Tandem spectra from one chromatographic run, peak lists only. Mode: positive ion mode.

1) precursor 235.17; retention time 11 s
strong (>30%): 63.8325
medium (5-30%): 50.6476 51.8720 73.3465 96.7672 128.4698 183.5554 185.6309 222.1897 235.1685

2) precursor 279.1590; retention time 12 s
strong (>30%): 149.0231
medium (5-30%): 57.0705 72.0671

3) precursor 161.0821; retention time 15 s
strong (>30%): 68.0501 93.0452 120.0557 121.0640 161.0821
medium (5-30%): 92.0498 95.0608 96.0448 119.0604 134.0713

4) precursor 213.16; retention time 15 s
strong (>30%): 63.8331 88.0761
medium (5-30%): 63.7338 68.3085 71.7976 77.7354 92.1277 96.7670

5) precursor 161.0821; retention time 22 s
strong (>30%): 68.0500 93.0450 120.0557 121.0639 161.0821
medium (5-30%): 54.0345 95.0606 96.0446 119.0607 134.0709

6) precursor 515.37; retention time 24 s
strong (>30%): 60.0167 96.9667 134.1790 171.8355 224.2162

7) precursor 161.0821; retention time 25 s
strong (>30%): 68.0501 93.0452 120.0559 161.0821
medium (5-30%): 54.0345 95.0607 96.0447 119.0605 121.0635 134.0715

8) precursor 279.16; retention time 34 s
strong (>30%): 63.9163 149.0231
medium (5-30%): 205.0242

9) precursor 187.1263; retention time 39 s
strong (>30%): 63.8063
medium (5-30%): 56.4125 63.8028 88.0219 119.3102 139.9192 174.7015
weak (<5%): 92.5859 148.9308 168.2549

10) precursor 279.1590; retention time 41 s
strong (>30%): 63.9150 149.0233
medium (5-30%): 50.9902 57.9920 104.0743 202.9517

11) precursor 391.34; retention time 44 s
strong (>30%): 149.0233
medium (5-30%): 57.0705 71.0861
weak (<5%): 150.0265

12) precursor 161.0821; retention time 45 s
strong (>30%): 68.0500 93.0450 96.0448 120.0557 161.0821
medium (5-30%): 79.0297 95.0609 119.0606 121.0637 134.0716

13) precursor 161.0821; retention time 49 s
strong (>30%): 68.0501 93.0451 120.0557 161.0821
medium (5-30%): 79.0295 95.0607 96.0447 119.0605 121.0639 134.0713

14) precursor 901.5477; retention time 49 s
strong (>30%): 545.2158
medium (5-30%): 499.2102 517.2211 518.2254 529.2209 546.2192 555.1992 573.2105 574.2144 605.2367

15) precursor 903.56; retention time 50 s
strong (>30%): 545.2183 546.2210
medium (5-30%): 460.2253 500.2167 518.2266 519.2370 530.2272 531.2371 547.2174 574.2155

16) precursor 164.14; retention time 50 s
strong (>30%): 113.9637
medium (5-30%): 72.9376 90.9480 131.9741
weak (<5%): 164.1428

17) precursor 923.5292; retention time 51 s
strong (>30%): 551.2047
medium (5-30%): 552.2080 569.2145 595.1937 601.2384 645.2312
weak (<5%): 586.2170

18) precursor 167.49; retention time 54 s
strong (>30%): 78.0139 79.0217 134.9198 152.9303 157.0109
medium (5-30%): 61.0113 62.9906 90.9481 116.9094 150.9510

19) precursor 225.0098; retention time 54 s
strong (>30%): 62.0191 165.0066
medium (5-30%): 55.9351 61.0113 64.0149 71.9299 90.9481 137.0117 146.9959 183.0171

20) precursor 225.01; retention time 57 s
strong (>30%): 62.0191 165.0066
medium (5-30%): 61.0113 71.9299 90.9481 137.0117 146.9959 155.0221 166.0077 183.0172

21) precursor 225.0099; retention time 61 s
strong (>30%): 62.0191 165.0066
medium (5-30%): 61.0113 71.9298 90.9480 137.0118 146.9961 155.0220 166.0077 183.0172

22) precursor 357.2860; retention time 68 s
strong (>30%): 114.0916 227.1753 244.2020 340.2573 357.2856
medium (5-30%): 96.0812 131.1182 209.1644 322.2484 339.2760

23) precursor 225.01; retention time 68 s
strong (>30%): 62.0191 81.0704 165.0065
medium (5-30%): 61.0112 71.9299 137.0115 146.9958 155.0220 166.0075 183.0173

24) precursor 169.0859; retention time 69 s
strong (>30%): 61.0113 81.0704 95.0858 99.0444 99.0807 109.0650 123.0806 141.0910
medium (5-30%): 151.0754 169.0858

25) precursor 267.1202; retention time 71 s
strong (>30%): 267.1199
medium (5-30%): 73.0474 91.0579 144.9471 208.0913 239.1458
weak (<5%): 62.0189 166.0445 207.9597 220.8839

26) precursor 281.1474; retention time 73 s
strong (>30%): 281.1471
medium (5-30%): 153.0996
weak (<5%): 61.0113 107.0858 149.0238 200.2019 216.2286

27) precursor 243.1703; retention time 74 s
strong (>30%): 85.0653 114.0915
medium (5-30%): 113.0599 115.0950 131.1179

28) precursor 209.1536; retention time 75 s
strong (>30%): 55.0549 83.0496 83.0860 107.0859 121.1013 151.1118 167.1429 203.9382 209.1533
medium (5-30%): 185.9642

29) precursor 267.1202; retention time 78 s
strong (>30%): 267.1197
medium (5-30%): 73.0473 91.0578 144.9470 208.0913 209.0781 239.1463
weak (<5%): 166.0438 181.0675 220.8828

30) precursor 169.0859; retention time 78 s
strong (>30%): 109.0651 111.0443 123.0806 151.0753 169.0861
medium (5-30%): 61.0113 95.0860 109.0286 133.0649 141.0547

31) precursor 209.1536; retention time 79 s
strong (>30%): 55.0549 83.0496 83.0860 107.0858 109.0650 121.1013 151.1117 167.1430 203.9384
medium (5-30%): 109.1013

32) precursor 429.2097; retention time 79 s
strong (>30%): 429.2098
medium (5-30%): 64.0810
weak (<5%): 71.9258 91.0575 372.0798 394.9662 399.1989

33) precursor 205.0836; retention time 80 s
strong (>30%): 147.0415 205.0834
medium (5-30%): 84.9601 98.9756 148.0454
weak (<5%): 61.0113 93.0705 133.1015 145.1009 182.9144

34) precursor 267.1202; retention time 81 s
strong (>30%): 267.1199
medium (5-30%): 73.0473 91.0577 144.9465 166.0443 208.0910 209.0783 239.1453
weak (<5%): 79.0214 220.8831

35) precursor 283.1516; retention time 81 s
strong (>30%): 63.8981 89.0602 283.1512
medium (5-30%): 63.9019 224.9276 225.1095
weak (<5%): 92.9579 133.0849 200.2008 263.7528

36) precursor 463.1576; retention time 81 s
strong (>30%): 205.0471
medium (5-30%): 206.0513 266.0757 463.1581

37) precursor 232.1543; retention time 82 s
strong (>30%): 114.0915
medium (5-30%): 55.0549 96.0812 101.0600 115.0950 132.1019 214.1436
weak (<5%): 69.0705 115.0757

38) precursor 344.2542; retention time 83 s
strong (>30%): 114.0915 227.1753
medium (5-30%): 89.0601 96.0813 131.1180 228.1594 244.2019 326.2437 327.2256
weak (<5%): 133.0858

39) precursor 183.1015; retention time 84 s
strong (>30%): 99.0444 123.0805 125.0598
medium (5-30%): 95.0859 97.0652 127.0755 137.0960 155.1066 165.0910 183.1015

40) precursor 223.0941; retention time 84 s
strong (>30%): 62.0191 223.0940
medium (5-30%): 55.9351 61.0113 71.9299 72.9376 90.9481 151.9586 155.9745 178.9457

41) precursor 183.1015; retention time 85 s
strong (>30%): 99.0443
medium (5-30%): 95.0859 97.0651 123.0805 125.0598 127.0753 137.0960 155.1064 165.0909 183.1014

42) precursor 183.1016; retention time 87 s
strong (>30%): 99.0444 123.0805 125.0598 183.1015
medium (5-30%): 93.0703 95.0859 97.0651 127.0754 137.0960 165.0910

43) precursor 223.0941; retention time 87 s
strong (>30%): 62.0191 223.0940
medium (5-30%): 55.9350 61.0112 71.9300 72.9377 90.9483 155.9744
weak (<5%): 89.9403 118.9250

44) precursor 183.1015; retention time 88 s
strong (>30%): 99.0444 123.0806 125.0598
medium (5-30%): 71.0497 93.0702 95.0859 97.0652 137.0961 165.0910 183.1015

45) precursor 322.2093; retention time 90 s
strong (>30%): 322.2099
weak (<5%): 65.7329 85.0653 305.1356

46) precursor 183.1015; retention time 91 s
strong (>30%): 95.0495 99.0444 123.0441 123.0805 125.0598 137.0962 155.9745
medium (5-30%): 113.9639 165.0910 183.1016

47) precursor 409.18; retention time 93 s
strong (>30%): 409.1831
medium (5-30%): 64.0142
weak (<5%): 69.9113 185.0414 203.0534 247.1301 317.7363 332.7557

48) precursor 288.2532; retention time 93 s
strong (>30%): 102.0916 184.1696 202.1802 288.2531
medium (5-30%): 62.0606 69.0704 84.0811 188.1642
weak (<5%): 91.0546 123.1171

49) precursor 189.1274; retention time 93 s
strong (>30%): 171.1167 189.1273
medium (5-30%): 119.0856 145.1012 147.0804 147.1168 156.0933 159.1167 172.1201 174.1038

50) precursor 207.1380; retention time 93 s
strong (>30%): 85.0289 123.1170 207.1379
medium (5-30%): 109.1015 119.0858 121.1014 125.0598 147.1168 149.0961 189.1274

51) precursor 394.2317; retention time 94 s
strong (>30%): 394.2312
medium (5-30%): 266.1836
weak (<5%): 267.1870 377.2074

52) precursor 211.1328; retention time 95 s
strong (>30%): 99.0444
medium (5-30%): 71.0498 93.0703 95.0495 109.0651 135.0805 169.1223
weak (<5%): 100.0477 133.1012 151.1117

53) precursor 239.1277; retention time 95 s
strong (>30%): 203.1066 221.1171
medium (5-30%): 157.1012 161.0959 175.1117 193.1225 204.1098 222.1205
weak (<5%): 147.1167 239.1273

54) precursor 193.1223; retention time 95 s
strong (>30%): 135.0804
medium (5-30%): 93.0702 105.0702 107.0858 109.1013 133.1012 136.0837 151.1115 175.1117 193.1221

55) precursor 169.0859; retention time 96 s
strong (>30%): 81.0704 99.0444 109.0651
medium (5-30%): 71.0497 111.0443 123.0806 141.0546 151.0753
weak (<5%): 79.0548 100.0476

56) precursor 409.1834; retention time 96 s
strong (>30%): 409.1826
medium (5-30%): 65.0975 378.2363
weak (<5%): 56.0779 177.0548 247.0599 327.9458 389.2519

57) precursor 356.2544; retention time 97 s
strong (>30%): 114.0915
medium (5-30%): 85.0652 96.0811 113.0599 131.1178 190.1226 208.1331 227.1752
weak (<5%): 115.0949 244.2017

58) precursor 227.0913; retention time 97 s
strong (>30%): 73.0290 140.0467 155.0702 181.0495
medium (5-30%): 95.0495 107.0857 123.0446 167.0039 182.0527 209.0809

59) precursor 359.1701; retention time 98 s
strong (>30%): 85.0289 135.1168 179.1067 197.1173
medium (5-30%): 97.0287 107.0856 127.0390 133.1011 161.0964 180.1094

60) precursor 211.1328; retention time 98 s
strong (>30%): 99.0444
medium (5-30%): 71.0497 95.0495 109.0650 135.0804 169.1223
weak (<5%): 93.0702 100.0477 133.1012 153.0910

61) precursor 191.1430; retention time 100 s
strong (>30%): 107.0858 109.1013 131.0856 133.1012 135.0805 149.1325 163.0390 173.1324 191.1431
medium (5-30%): 145.1012

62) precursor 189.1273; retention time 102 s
strong (>30%): 171.1167 189.1273
medium (5-30%): 64.0382 105.0701 119.0858 145.1010 147.0803 147.1168 156.0934 159.1169

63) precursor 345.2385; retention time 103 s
strong (>30%): 114.0915 228.1592
medium (5-30%): 96.0810 132.1019 227.1750 229.1629 245.1858 327.2276
weak (<5%): 115.0949 137.0596

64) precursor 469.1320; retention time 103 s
strong (>30%): 317.0843 469.1321
medium (5-30%): 175.0367 318.0877 337.0905
weak (<5%): 123.0439 155.0698 229.0678

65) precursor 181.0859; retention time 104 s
strong (>30%): 93.0703 95.0495 99.0444 121.0650 135.0805 163.0752 181.0858
medium (5-30%): 107.0858 111.0806 153.0910

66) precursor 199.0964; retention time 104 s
strong (>30%): 95.0495
medium (5-30%): 74.0969 99.0443 107.0859 111.0804 135.0805 139.0752 153.0909 163.0754 181.0857

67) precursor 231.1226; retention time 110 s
strong (>30%): 83.0860 111.0807
medium (5-30%): 55.0549 57.0342 69.0705 93.0702 157.0860 175.0965 231.1226
weak (<5%): 139.0755

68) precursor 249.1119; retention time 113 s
strong (>30%): 131.0855 159.0804 187.0753 204.0782 249.1119
medium (5-30%): 129.0698 157.0648 161.0959 189.0910 231.1018

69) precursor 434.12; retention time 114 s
strong (>30%): 283.0598 284.0633 313.0703 314.0738 337.0703
medium (5-30%): 309.0750 323.0910 338.0738 349.0704 361.0703

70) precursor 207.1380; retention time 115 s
strong (>30%): 85.0289 123.1170 149.0961 207.1380
medium (5-30%): 109.1015 119.0860 121.1014 125.0598 147.1168 189.1274

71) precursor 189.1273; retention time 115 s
strong (>30%): 171.1168 189.1274
medium (5-30%): 119.0856 145.1012 147.0805 147.1169 156.0933 159.1168 161.0960 174.1040

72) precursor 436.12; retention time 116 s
strong (>30%): 283.0598 284.0635 285.0657 313.0703 314.0740 315.0762 339.0766
medium (5-30%): 325.0974 381.0871 399.0978

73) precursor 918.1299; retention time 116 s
strong (>30%): 384.9997 397.0009 607.0320 608.0379 621.0482 636.0344 649.0414 650.0496 678.0472 679.0478

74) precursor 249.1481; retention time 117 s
strong (>30%): 119.0854 131.0856 145.1011 147.1169 171.1168 173.0962 185.1325 189.1277 191.1068 203.1423

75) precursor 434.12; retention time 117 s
strong (>30%): 283.0599 284.0636 313.0704 314.0739
medium (5-30%): 323.0908 337.0703 338.0740 379.0811 397.0918 398.0951

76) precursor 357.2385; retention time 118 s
strong (>30%): 114.0915
medium (5-30%): 85.0652 96.0811 113.0599 132.1019 190.1227 208.1332 227.1753 228.1593 245.1860

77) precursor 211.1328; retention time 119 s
strong (>30%): 55.0549 85.0652 99.0443 101.0601 109.0650 113.0598 133.1011 153.0909
medium (5-30%): 175.1115 193.1221

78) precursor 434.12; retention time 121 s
strong (>30%): 283.0599 284.0637 313.0704 314.0738
medium (5-30%): 309.0760 323.0914 337.0705 338.0735 379.0804 397.0917

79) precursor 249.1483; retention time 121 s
strong (>30%): 131.0855 145.1011 159.0804 161.0959 171.1165 173.0960 187.0753 189.0911 189.1273 191.1066

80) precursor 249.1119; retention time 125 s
strong (>30%): 131.0855 159.0803 187.0751 189.0908 204.0779 249.1118
medium (5-30%): 129.0700 157.0645 161.0959 231.1014

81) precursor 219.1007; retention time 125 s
strong (>30%): 131.0857 159.0803 174.0675 189.0910 201.0909 219.1011
medium (5-30%): 129.0702 157.0648 175.0758 192.9624

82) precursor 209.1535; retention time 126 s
strong (>30%): 71.0497 83.0496 107.0858 109.0650 121.1012 123.0805 133.1011 151.1116 203.9382 209.1532

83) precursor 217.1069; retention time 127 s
strong (>30%): 111.0443 155.0702 173.0807
medium (5-30%): 55.0549 83.0496 89.0601 101.0600 129.0546 156.0736 217.1068

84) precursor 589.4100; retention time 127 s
strong (>30%): 589.4125
weak (<5%): 63.9622

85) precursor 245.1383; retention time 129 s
strong (>30%): 83.0860 97.1015 125.0962
medium (5-30%): 55.0549 57.0342 67.0549 69.0342 81.0703 107.0859 189.1119

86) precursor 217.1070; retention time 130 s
strong (>30%): 111.0442 155.0701 173.0807
medium (5-30%): 83.0496 89.0602 101.0599 127.0755 129.0546 157.0107 217.1059

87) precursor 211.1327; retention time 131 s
strong (>30%): 71.0497 95.0859 125.0598
medium (5-30%): 81.0704 97.0652 99.0444 121.0651 147.1167 165.1272 193.1221

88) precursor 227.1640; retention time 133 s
strong (>30%): 71.0497 99.0807 109.1014 123.0806 125.0961 151.1116
medium (5-30%): 69.0340 99.0444 107.0858 191.1426

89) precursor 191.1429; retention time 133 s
strong (>30%): 107.0858 121.1011 131.0854 133.1011 135.0805 149.0961 173.1325 191.1430
medium (5-30%): 145.1012 149.1325

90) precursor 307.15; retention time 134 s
strong (>30%): 114.0915 307.1512
medium (5-30%): 96.0813 209.1649 228.1591 249.1096
weak (<5%): 69.0704 113.1074 115.0949 226.1912

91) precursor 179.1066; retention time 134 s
strong (>30%): 107.0858 133.1012 179.1065
medium (5-30%): 93.0702 105.0701 121.0648 161.0960
weak (<5%): 91.0546 119.0856 134.1044

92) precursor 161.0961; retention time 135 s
strong (>30%): 105.0702 133.1012 161.0961
medium (5-30%): 91.0547 119.0859 131.0856 134.1045
weak (<5%): 93.0703 143.0855 146.0725

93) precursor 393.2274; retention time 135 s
strong (>30%): 179.1067 197.1173
medium (5-30%): 107.0858 135.1169 149.0234 150.0266 161.0962 198.1205
weak (<5%): 133.1011 180.1096

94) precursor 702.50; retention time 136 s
strong (>30%): 701.4936 702.4966

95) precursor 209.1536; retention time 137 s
strong (>30%): 71.0498 99.0444 107.0858 123.0806 133.1013 151.1117 191.1432 203.9385 209.1527
medium (5-30%): 121.1013

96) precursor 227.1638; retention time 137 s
strong (>30%): 109.1013 125.0961
medium (5-30%): 69.0340 71.0497 97.1015 99.0807 107.0857 114.0915 123.0805 151.1115

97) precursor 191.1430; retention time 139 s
strong (>30%): 107.0858 121.1013 131.0855 133.1012 135.0804 173.1324 191.1429
medium (5-30%): 105.0702 145.1012 149.1324

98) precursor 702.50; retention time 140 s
strong (>30%): 702.4965
weak (<5%): 63.9073 63.9111

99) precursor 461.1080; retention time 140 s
strong (>30%): 283.0599 313.0704 323.0909
medium (5-30%): 295.0601 309.0751 314.0739 337.0703 351.0862 379.0811 425.0861

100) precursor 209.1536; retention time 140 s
strong (>30%): 55.0186 71.0497 81.0703 99.0444 107.0858 123.0805 133.1012 149.0597 151.1117 203.9382

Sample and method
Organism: Euphorbiaceae
Acquired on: Q-Exactive Plus
Preparation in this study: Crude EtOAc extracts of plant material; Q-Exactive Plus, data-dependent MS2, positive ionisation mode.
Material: plant crude extract
Setting: New Caledonia
Extract: ethyl acetate
Method: Q-Exactive Plus, ddMS2, positive mode
Study: New Caledonian Euphorbiaceae part1
